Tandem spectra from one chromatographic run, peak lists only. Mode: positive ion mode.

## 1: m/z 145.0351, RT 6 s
84.960   100
122.019   85
102.970   31
120.981   19
121.966   9
97.008   7
56.965   4
138.991   2
85.963   2
62.929   2
118.967   2
135.008   2
104.008   1
123.023   1
100.112   1
103.956   1
145.035   1
86.956   1
116.972   1

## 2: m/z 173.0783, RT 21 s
173.078   100
149.940   31
148.977   21
150.014   17
122.019   10
90.903   10
131.930   8
130.966   7
125.961   6
86.096   4
107.950   4
128.951   4
167.951   3
146.961   3
149.979   3
132.003   3
89.940   2
123.945   2
149.961   2
99.003   2
108.914   2
55.935   1

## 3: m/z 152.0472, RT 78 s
152.047   100
59.073   31
128.019   27
58.066   17
111.968   16
84.960   12
100.024   12
118.035   7
130.017   7
105.004   6
129.020   6
146.029   5
129.979   4
88.004   4
131.973   4
92.950   3

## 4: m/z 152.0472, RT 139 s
152.047   100
128.019   33
59.073   24
100.024   19
58.066   18
105.003   8
84.960   7
129.979   6
111.969   6
107.960   6
129.020   5
118.035   5
70.942   5
146.029   5
130.017   5
101.025   4
145.072   3

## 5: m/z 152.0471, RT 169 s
152.047   100
128.019   34
59.073   32
100.024   20
58.066   16
111.968   15
105.003   12
129.978   11
70.942   6
129.020   6
118.035   5
130.017   5
146.030   5
123.015   4
92.949   4
84.960   4
88.004   3
123.023   3
57.071   3
57.977   2

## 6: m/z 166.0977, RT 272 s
84.960   100
102.970   32
120.981   22
143.997   8
138.991   3
125.986   3
56.965   2
124.087   1
162.007   1

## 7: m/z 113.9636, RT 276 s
71.029   100
80.034   36
72.937   26
90.948   15
96.081   12
91.001   6
100.024   6
99.006   5
90.001   5
108.958   4
55.935   3
90.020   3
69.045   3
113.964   3
62.024   3
81.014   3
100.006   3
72.081   2
60.958   1
97.065   1
92.000   1
70.065   1

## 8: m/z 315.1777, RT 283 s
315.177   100
149.060   19
232.928   17
268.910   9
250.940   7
304.108   6
84.960   5
250.776   5

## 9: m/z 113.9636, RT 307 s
71.029   100
80.035   35
72.937   20
90.948   11
91.001   7
96.081   6
90.001   5
100.024   5
108.958   4
99.006   4
100.006   4
69.045   3
60.958   3
113.964   3
72.081   3
90.020   2
55.935   2
91.057   2
62.024   1
97.065   1
79.054   1
81.015   1

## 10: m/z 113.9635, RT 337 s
71.029   100
80.034   36
72.937   20
90.948   12
91.001   9
99.006   9
90.001   7
100.006   5
100.024   5
108.958   4
96.081   4
62.024   3
113.963   3
69.045   3
72.081   3
90.020   2
55.935   2
68.050   1
59.061   1

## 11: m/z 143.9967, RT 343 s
79.018   100
88.023   76
84.960   24
121.966   23
122.019   17
56.965   14
70.013   11
102.970   8
120.981   5
97.028   4
62.929   4
120.023   2
90.019   2
81.014   2
97.008   2
103.955   2
80.016   1
116.972   1
91.028   1
61.007   1

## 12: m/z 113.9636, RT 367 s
71.029   100
80.035   34
72.937   19
91.001   11
90.948   11
99.006   10
90.001   9
100.024   6
100.006   6
108.958   4
96.081   3
113.963   3
69.045   3
55.935   2
72.081   2
59.061   2
62.024   2
60.958   1

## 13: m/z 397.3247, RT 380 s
379.314   100
397.324   21
380.317   15
379.265   3
125.091   1
125.101   1
69.045   1
142.972   1
69.088   1

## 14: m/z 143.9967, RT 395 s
79.018   100
88.023   74
121.966   22
56.965   13
84.960   13
70.013   12
122.019   10
102.970   5
97.028   4
62.929   4
120.981   3
81.014   2
103.955   2
90.020   2
85.040   1
80.016   1
91.028   1
116.972   1
89.021   1
97.007   1
94.023   1
85.018   1

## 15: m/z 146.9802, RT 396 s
123.964   100
124.015   26
64.928   18
105.954   7
142.026   6
146.980   5
84.960   5
83.013   4
92.018   4
122.019   4
121.966   3
97.008   3
88.953   2
124.968   1
123.023   1
102.989   1
104.908   1

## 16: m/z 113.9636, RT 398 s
71.029   100
80.034   33
91.001   10
99.006   9
72.937   6
90.001   6
100.024   5
100.006   5
90.948   5
69.045   2
62.024   2
59.061   2
96.081   2

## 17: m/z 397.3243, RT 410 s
379.314   100
397.325   17
380.317   13

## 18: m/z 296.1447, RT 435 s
232.928   100
250.939   86
204.933   27
84.960   23
222.943   19
176.938   18
214.918   13
158.928   6
254.949   6
226.954   5
194.949   4
255.945   4
186.923   4
242.783   3
177.088   3

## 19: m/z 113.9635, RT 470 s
71.029   100
80.034   30
90.001   14
99.006   14
91.001   13
100.006   10
100.024   6
72.937   6
69.045   4
59.061   4
90.948   4
62.024   3
96.081   2
72.081   2
72.045   2
108.011   1

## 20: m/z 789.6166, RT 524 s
184.073   100
185.077   16
86.096   11
125.000   5
186.078   3
60.081   2
87.100   2
104.107   1

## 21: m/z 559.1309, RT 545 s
559.131   100
91.057   13
358.067   3
301.058   3
359.066   3
357.072   3
93.054   3
227.041   3
225.063   2
291.984   2
182.948   2
223.064   2
90.977   2
73.047   2

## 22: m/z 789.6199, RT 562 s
184.073   100
185.077   14
86.096   11
125.000   6
186.078   3
60.081   2
87.100   2
104.107   1

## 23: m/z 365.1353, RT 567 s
365.136   100
80.948   23
90.977   13
184.073   11
57.070   10
184.889   9
150.027   7
149.022   6
121.995   5
55.936   5
127.015   5

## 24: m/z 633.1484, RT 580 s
633.149   100
91.057   52
357.069   24
358.068   23
359.067   19
287.007   18
373.103   14
301.060   9
225.062   8
93.054   8
223.063   7
227.040   7
360.066   5
356.071   5
193.849   5
92.057   5
167.055   4
278.973   4
144.185   4
60.093   4

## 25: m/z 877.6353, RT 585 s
184.073   100
86.097   19
146.982   13
626.587   11
125.000   4
185.077   3
809.649   3
821.096   3
815.895   3
426.523   2
489.096   2
383.441   2
60.081   2
396.337   2
123.909   2
431.158   2
385.411   2
154.827   2

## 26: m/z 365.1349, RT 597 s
365.135   100
90.977   30
80.948   14
184.889   11
332.224   8
205.261   8
116.078   6
79.061   6
100.133   5

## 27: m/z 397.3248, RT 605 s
379.314   100
184.074   33
397.324   26
380.318   19
264.269   8
118.887   4
290.853   4
69.045   3

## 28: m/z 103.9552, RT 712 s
62.929   100
59.061   36
60.081   27
58.066   24

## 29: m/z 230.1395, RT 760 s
230.142   100
211.126   30
148.087   22
189.112   14
165.962   9
121.973   7
212.129   5
149.071   5
184.114   4

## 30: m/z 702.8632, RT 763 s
226.951   100
158.964   52
90.977   49
362.927   17
294.938   5
227.954   2
430.914   2
482.724   1
402.847   1
349.203   1

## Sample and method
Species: Homo sapiens
MS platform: Q Exactive
Sample: extract: 80% ethanol; dose: dilution factor 125; method: Kinetex 1.3 um C18; material: serum (NIST SRM 1950)
Project: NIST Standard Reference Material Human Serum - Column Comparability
